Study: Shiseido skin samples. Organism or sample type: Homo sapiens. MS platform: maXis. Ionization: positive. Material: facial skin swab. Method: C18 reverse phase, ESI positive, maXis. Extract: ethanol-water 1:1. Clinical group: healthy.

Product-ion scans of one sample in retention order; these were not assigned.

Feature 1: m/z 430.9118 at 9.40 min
| ProductMz | Rel. Int. % |
| ---: | ---: |
| 200.1787 | 33 |
| 226.9565 | 100 |
| 246.0214 | 37 |
| 278.9048 | 52 |
| 294.9387 | 56 |
| 300.8875 | 38 |
| 304.8567 | 35 |
| 338.9201 | 52 |
| 348.9106 | 35 |
| 362.9234 | 28 |
| 364.9843 | 6 |
| 429.2384 | 69 |
| 429.2728 | 33 |
| 429.3152 | 15 |

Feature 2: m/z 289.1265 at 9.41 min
| ProductMz | Rel. Int. % |
| ---: | ---: |
| 191.1270 | 100 |
| 241.9121 | 33 |
| 287.1052 | 80 |
| 287.1432 | 73 |

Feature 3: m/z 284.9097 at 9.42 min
| ProductMz | Rel. Int. % |
| ---: | ---: |
| 82.9521 | 70 |
| 91.0084 | 52 |
| 148.0513 | 69 |
| 172.9697 | 57 |
| 216.9169 | 38 |
| 218.9280 | 72 |
| 222.9101 | 48 |
| 240.9214 | 100 |
| 260.8921 | 28 |
| 268.0888 | 34 |
| 283.1523 | 60 |
| 283.2956 | 25 |

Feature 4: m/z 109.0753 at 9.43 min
| ProductMz | Rel. Int. % |
| ---: | ---: |
| 92.0916 | 3 |
| 109.0765 | 100 |

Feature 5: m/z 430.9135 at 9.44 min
| ProductMz | Rel. Int. % |
| ---: | ---: |
| 158.9657 | 26 |
| 226.9482 | 100 |
| 228.0901 | 26 |
| 278.9064 | 20 |
| 278.9444 | 16 |
| 281.1502 | 28 |
| 300.8871 | 20 |
| 340.8741 | 12 |
| 344.8138 | 20 |
| 396.8681 | 18 |
| 414.1753 | 24 |
| 428.3027 | 17 |
| 429.2470 | 12 |

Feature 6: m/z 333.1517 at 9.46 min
| ProductMz | Rel. Int. % |
| ---: | ---: |
| 165.9240 | 13 |
| 218.9333 | 13 |
| 292.2088 | 14 |
| 315.0544 | 14 |
| 317.1454 | 12 |
| 331.2096 | 67 |
| 331.2646 | 8 |
| 331.3080 | 19 |
| 333.1520 | 100 |

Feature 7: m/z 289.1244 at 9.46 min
| ProductMz | Rel. Int. % |
| ---: | ---: |
| 80.9558 | 9 |
| 205.0973 | 11 |
| 234.1668 | 8 |
| 241.1366 | 5 |
| 289.1263 | 100 |

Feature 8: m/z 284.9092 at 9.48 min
| ProductMz | Rel. Int. % |
| ---: | ---: |
| 80.9456 | 80 |
| 82.9474 | 65 |
| 158.9574 | 92 |
| 172.1154 | 67 |
| 216.9208 | 69 |
| 217.9184 | 79 |
| 218.9282 | 100 |
| 222.8996 | 86 |
| 232.2460 | 14 |
| 240.9111 | 30 |
| 251.9025 | 59 |
| 283.1703 | 26 |

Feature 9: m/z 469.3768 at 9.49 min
| ProductMz | Rel. Int. % |
| ---: | ---: |
| 162.0162 | 11 |
| 198.0445 | 30 |
| 240.9180 | 22 |
| 256.3031 | 12 |
| 287.1758 | 14 |
| 302.6816 | 4 |
| 344.8019 | 8 |
| 353.8138 | 9 |
| 440.7877 | 15 |
| 467.3529 | 13 |
| 467.5342 | 15 |
| 469.3734 | 100 |

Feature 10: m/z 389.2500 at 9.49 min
| ProductMz | Rel. Int. % |
| ---: | ---: |
| 190.9731 | 18 |
| 223.8976 | 4 |
| 254.9810 | 15 |
| 322.2833 | 24 |
| 322.9148 | 15 |
| 340.8393 | 14 |
| 371.2267 | 26 |
| 387.1866 | 15 |
| 387.2318 | 36 |
| 387.2552 | 28 |
| 389.2470 | 100 |

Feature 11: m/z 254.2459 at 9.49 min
| ProductMz | Rel. Int. % |
| ---: | ---: |
| 177.1090 | 13 |
| 184.8880 | 7 |
| 234.9622 | 9 |
| 238.1569 | 9 |
| 239.1456 | 12 |
| 254.2453 | 100 |

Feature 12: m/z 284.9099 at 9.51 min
| ProductMz | Rel. Int. % |
| ---: | ---: |
| 80.9500 | 71 |
| 82.9381 | 73 |
| 83.0849 | 83 |
| 157.0862 | 60 |
| 200.9223 | 100 |
| 216.9240 | 44 |
| 230.2008 | 91 |
| 240.9236 | 64 |
| 261.8935 | 41 |
| 283.2833 | 49 |

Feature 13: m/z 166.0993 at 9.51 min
| ProductMz | Rel. Int. % |
| ---: | ---: |
| 149.0738 | 100 |

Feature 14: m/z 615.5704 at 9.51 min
| ProductMz | Rel. Int. % |
| ---: | ---: |
| 159.1187 | 68 |
| 169.0984 | 85 |
| 240.9225 | 91 |
| 252.8887 | 88 |
| 294.9211 | 70 |
| 403.8300 | 55 |
| 443.7337 | 56 |
| 460.7864 | 63 |
| 467.3098 | 75 |
| 486.7342 | 59 |
| 487.3313 | 64 |
| 505.7288 | 97 |
| 516.8243 | 77 |
| 524.7224 | 57 |
| 573.4443 | 64 |
| 583.3956 | 57 |
| 594.7405 | 57 |
| 613.5676 | 100 |

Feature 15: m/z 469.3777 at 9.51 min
| ProductMz | Rel. Int. % |
| ---: | ---: |
| 140.0657 | 19 |
| 233.1159 | 19 |
| 240.9219 | 14 |
| 266.8337 | 4 |
| 286.0969 | 13 |
| 287.1805 | 19 |
| 308.9025 | 9 |
| 385.1703 | 8 |
| 420.7883 | 21 |
| 422.7882 | 7 |
| 454.9823 | 8 |
| 467.2281 | 10 |
| 469.3770 | 100 |

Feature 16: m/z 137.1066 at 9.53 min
| ProductMz | Rel. Int. % |
| ---: | ---: |
| 110.0956 | 23 |
| 137.1086 | 100 |

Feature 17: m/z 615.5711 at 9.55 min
| ProductMz | Rel. Int. % |
| ---: | ---: |
| 148.0456 | 63 |
| 203.1785 | 59 |
| 230.1971 | 72 |
| 309.1304 | 100 |
| 312.2764 | 71 |
| 324.3469 | 91 |
| 338.8695 | 66 |
| 340.8441 | 53 |
| 386.0373 | 71 |
| 436.7480 | 59 |
| 440.7893 | 66 |
| 449.3518 | 79 |
| 462.7465 | 60 |
| 477.1902 | 58 |
| 486.7364 | 64 |
| 520.7625 | 63 |
| 524.7435 | 91 |
| 613.4990 | 78 |

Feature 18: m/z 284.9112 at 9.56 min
| ProductMz | Rel. Int. % |
| ---: | ---: |
| 80.9483 | 31 |
| 203.1138 | 41 |
| 216.9153 | 21 |
| 218.0786 | 50 |
| 240.9160 | 100 |
| 283.1653 | 34 |

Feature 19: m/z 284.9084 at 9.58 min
| ProductMz | Rel. Int. % |
| ---: | ---: |
| 80.9486 | 77 |
| 149.0586 | 16 |
| 216.0349 | 46 |
| 216.9186 | 100 |
| 218.9192 | 58 |
| 222.9015 | 53 |
| 228.2071 | 78 |
| 240.1498 | 48 |
| 240.9168 | 70 |
| 243.8837 | 58 |

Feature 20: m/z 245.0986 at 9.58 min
| ProductMz | Rel. Int. % |
| ---: | ---: |
| 90.9786 | 40 |
| 107.9977 | 25 |
| 124.0765 | 18 |
| 165.1121 | 18 |
| 226.1453 | 24 |
| 245.1007 | 100 |

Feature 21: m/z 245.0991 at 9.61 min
| ProductMz | Rel. Int. % |
| ---: | ---: |
| 107.9686 | 15 |
| 108.9459 | 28 |
| 161.0747 | 22 |
| 202.0932 | 23 |
| 218.1273 | 18 |
| 226.1786 | 14 |
| 228.0919 | 17 |
| 243.1571 | 20 |
| 245.0978 | 100 |

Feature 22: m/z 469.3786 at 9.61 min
| ProductMz | Rel. Int. % |
| ---: | ---: |
| 175.0394 | 12 |
| 184.8860 | 14 |
| 262.8661 | 16 |
| 332.9234 | 10 |
| 336.8567 | 10 |
| 338.8705 | 7 |
| 344.8031 | 12 |
| 351.0418 | 10 |
| 354.2598 | 8 |
| 422.7785 | 10 |
| 422.8105 | 21 |
| 423.2596 | 7 |
| 440.8049 | 11 |
| 467.0551 | 3 |
| 467.3579 | 5 |
| 469.3851 | 100 |

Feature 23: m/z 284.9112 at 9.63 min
| ProductMz | Rel. Int. % |
| ---: | ---: |
| 80.9478 | 39 |
| 89.0663 | 12 |
| 148.9358 | 63 |
| 216.0648 | 45 |
| 216.9224 | 27 |
| 217.1096 | 51 |
| 218.9221 | 100 |
| 222.9085 | 46 |
| 239.1402 | 58 |
| 240.9156 | 94 |
| 268.9673 | 35 |
| 283.2822 | 53 |

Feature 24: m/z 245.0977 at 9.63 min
| ProductMz | Rel. Int. % |
| ---: | ---: |
| 204.9925 | 16 |
| 245.0983 | 100 |

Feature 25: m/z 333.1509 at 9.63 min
| ProductMz | Rel. Int. % |
| ---: | ---: |
| 140.8649 | 5 |
| 149.0568 | 19 |
| 204.9875 | 21 |
| 296.2162 | 26 |
| 331.1738 | 31 |
| 331.2258 | 11 |
| 331.2401 | 17 |
| 331.2957 | 31 |
| 333.1537 | 100 |

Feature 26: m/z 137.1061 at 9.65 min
| ProductMz | Rel. Int. % |
| ---: | ---: |
| 136.0710 | 17 |
| 136.1045 | 7 |
| 137.1074 | 100 |

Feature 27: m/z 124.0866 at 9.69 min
| ProductMz | Rel. Int. % |
| ---: | ---: |
| 123.0930 | 11 |
| 123.9652 | 1 |
| 124.0388 | 5 |
| 124.0878 | 100 |

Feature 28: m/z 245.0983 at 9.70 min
| ProductMz | Rel. Int. % |
| ---: | ---: |
| 91.9741 | 23 |
| 107.9628 | 16 |
| 158.9706 | 20 |
| 200.1445 | 14 |
| 245.0997 | 100 |

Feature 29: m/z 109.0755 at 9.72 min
| ProductMz | Rel. Int. % |
| ---: | ---: |
| 108.0557 | 34 |
| 108.4452 | 6 |
| 109.0765 | 100 |

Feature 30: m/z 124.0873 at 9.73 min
| ProductMz | Rel. Int. % |
| ---: | ---: |
| 105.9532 | 1 |
| 124.0865 | 100 |

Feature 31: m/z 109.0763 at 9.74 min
| ProductMz | Rel. Int. % |
| ---: | ---: |
| 109.0753 | 100 |

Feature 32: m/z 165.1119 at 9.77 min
| ProductMz | Rel. Int. % |
| ---: | ---: |
| 148.0890 | 52 |
| 165.1138 | 100 |

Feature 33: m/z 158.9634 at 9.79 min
| ProductMz | Rel. Int. % |
| ---: | ---: |
| 90.9762 | 100 |
| 158.9651 | 45 |

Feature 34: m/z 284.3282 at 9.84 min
| ProductMz | Rel. Int. % |
| ---: | ---: |
| 80.9469 | 2 |
| 127.1522 | 7 |
| 133.0815 | 2 |
| 148.9358 | 6 |
| 158.9551 | 3 |
| 194.9881 | 6 |
| 216.9217 | 11 |
| 218.9260 | 5 |
| 239.1492 | 7 |
| 243.7355 | 3 |
| 282.2769 | 5 |
| 284.3311 | 100 |

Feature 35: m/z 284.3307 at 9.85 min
| ProductMz | Rel. Int. % |
| ---: | ---: |
| 90.9790 | 13 |
| 146.9484 | 7 |
| 147.0053 | 8 |
| 158.9637 | 16 |
| 216.9206 | 19 |
| 222.9029 | 8 |
| 240.2613 | 7 |
| 240.9134 | 10 |
| 243.0816 | 16 |
| 243.1199 | 12 |
| 282.2709 | 9 |
| 284.3312 | 100 |

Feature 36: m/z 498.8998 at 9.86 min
| ProductMz | Rel. Int. % |
| ---: | ---: |
| 135.0018 | 19 |
| 158.9679 | 41 |
| 222.9041 | 15 |
| 226.9513 | 100 |
| 243.1102 | 24 |
| 294.9368 | 32 |
| 300.8816 | 26 |
| 304.8513 | 17 |
| 322.8663 | 71 |
| 362.9379 | 40 |
| 363.0016 | 16 |
| 374.9982 | 17 |
| 383.8597 | 21 |
| 386.8936 | 19 |
| 426.9766 | 35 |
| 428.9892 | 19 |
| 430.8981 | 25 |
| 496.2809 | 22 |

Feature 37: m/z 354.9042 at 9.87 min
| ProductMz | Rel. Int. % |
| ---: | ---: |
| 158.9613 | 80 |
| 217.0821 | 38 |
| 218.9305 | 27 |
| 219.9377 | 40 |
| 222.9082 | 79 |
| 226.9533 | 100 |
| 235.1188 | 25 |
| 240.9207 | 43 |
| 241.9137 | 19 |
| 262.8982 | 24 |
| 280.9184 | 50 |
| 307.9443 | 21 |
| 308.9429 | 24 |
| 338.8595 | 20 |
| 339.2990 | 6 |
| 353.0398 | 27 |
| 353.1393 | 20 |
| 353.2142 | 20 |

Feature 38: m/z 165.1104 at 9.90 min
| ProductMz | Rel. Int. % |
| ---: | ---: |
| 107.0862 | 19 |
| 124.0860 | 27 |
| 125.0813 | 15 |
| 165.1134 | 100 |

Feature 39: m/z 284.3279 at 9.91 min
| ProductMz | Rel. Int. % |
| ---: | ---: |
| 80.9591 | 9 |
| 148.9319 | 3 |
| 203.1498 | 5 |
| 284.3307 | 100 |

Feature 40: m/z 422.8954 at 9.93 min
| ProductMz | Rel. Int. % |
| ---: | ---: |
| 216.9187 | 25 |
| 222.9079 | 98 |
| 226.9501 | 34 |
| 240.9146 | 74 |
| 284.8914 | 23 |
| 287.1582 | 20 |
| 301.8939 | 19 |
| 308.9061 | 100 |
| 312.8762 | 16 |
| 317.1185 | 21 |
| 342.8400 | 37 |
| 348.9034 | 29 |
| 360.8523 | 61 |
| 376.8927 | 68 |
| 377.9009 | 22 |
| 379.8608 | 28 |
| 399.1721 | 17 |
| 420.9668 | 15 |

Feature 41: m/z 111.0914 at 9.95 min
| ProductMz | Rel. Int. % |
| ---: | ---: |
| 99.0111 | 6 |
| 111.0925 | 100 |

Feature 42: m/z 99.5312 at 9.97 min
| ProductMz | Rel. Int. % |
| ---: | ---: |
| 79.0187 | 36 |
| 88.0236 | 100 |
| 88.0596 | 2 |
| 91.0258 | 5 |
| 93.9546 | 2 |
| 96.0116 | 8 |
| 97.0292 | 68 |
| 98.0096 | 3 |

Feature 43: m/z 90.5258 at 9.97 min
| ProductMz | Rel. Int. % |
| ---: | ---: |
| 79.0182 | 48 |
| 88.0227 | 100 |

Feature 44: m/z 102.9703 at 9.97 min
| ProductMz | Rel. Int. % |
| ---: | ---: |
| 74.9740 | 2 |
| 79.0168 | 6 |
| 79.9907 | 1 |
| 84.9603 | 100 |
| 84.9857 | 2 |
| 85.9651 | 3 |
| 88.0235 | 12 |
| 89.0256 | 2 |
| 90.0172 | 2 |
| 91.0279 | 2 |
| 97.0285 | 24 |
| 102.9702 | 36 |

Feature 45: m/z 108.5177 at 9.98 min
| ProductMz | Rel. Int. % |
| ---: | ---: |
| 74.9363 | 56 |
| 86.0056 | 10 |
| 88.0230 | 47 |
| 89.9610 | 70 |
| 97.0330 | 100 |
| 100.0313 | 63 |
| 101.0230 | 28 |
| 104.0371 | 34 |

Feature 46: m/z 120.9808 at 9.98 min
| ProductMz | Rel. Int. % |
| ---: | ---: |
| 84.9601 | 100 |
| 85.9636 | 1 |
| 102.9708 | 53 |
| 120.9806 | 46 |

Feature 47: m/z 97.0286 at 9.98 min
| ProductMz | Rel. Int. % |
| ---: | ---: |
| 96.0093 | 100 |
| 97.0095 | 89 |

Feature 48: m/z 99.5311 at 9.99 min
| ProductMz | Rel. Int. % |
| ---: | ---: |
| 79.0180 | 21 |
| 80.9966 | 2 |
| 81.0143 | 2 |
| 82.0122 | 2 |
| 87.0048 | 7 |
| 88.0019 | 3 |
| 88.0234 | 100 |
| 89.0237 | 7 |
| 90.9472 | 2 |
| 91.0271 | 5 |
| 96.0095 | 6 |
| 97.0077 | 3 |
| 97.0287 | 58 |
| 98.0101 | 2 |
| 98.0265 | 2 |

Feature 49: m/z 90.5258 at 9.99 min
| ProductMz | Rel. Int. % |
| ---: | ---: |
| 79.0179 | 46 |
| 87.9953 | 4 |
| 88.0232 | 100 |
| 89.0225 | 6 |

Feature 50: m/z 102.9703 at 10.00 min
| ProductMz | Rel. Int. % |
| ---: | ---: |
| 79.0183 | 33 |
| 81.0145 | 1 |
| 84.9594 | 100 |
| 88.0236 | 77 |
| 89.0660 | 4 |
| 89.8811 | 2 |
| 97.0282 | 51 |
| 98.0284 | 6 |
| 100.0333 | 4 |
| 100.8541 | 2 |
| 102.9705 | 52 |
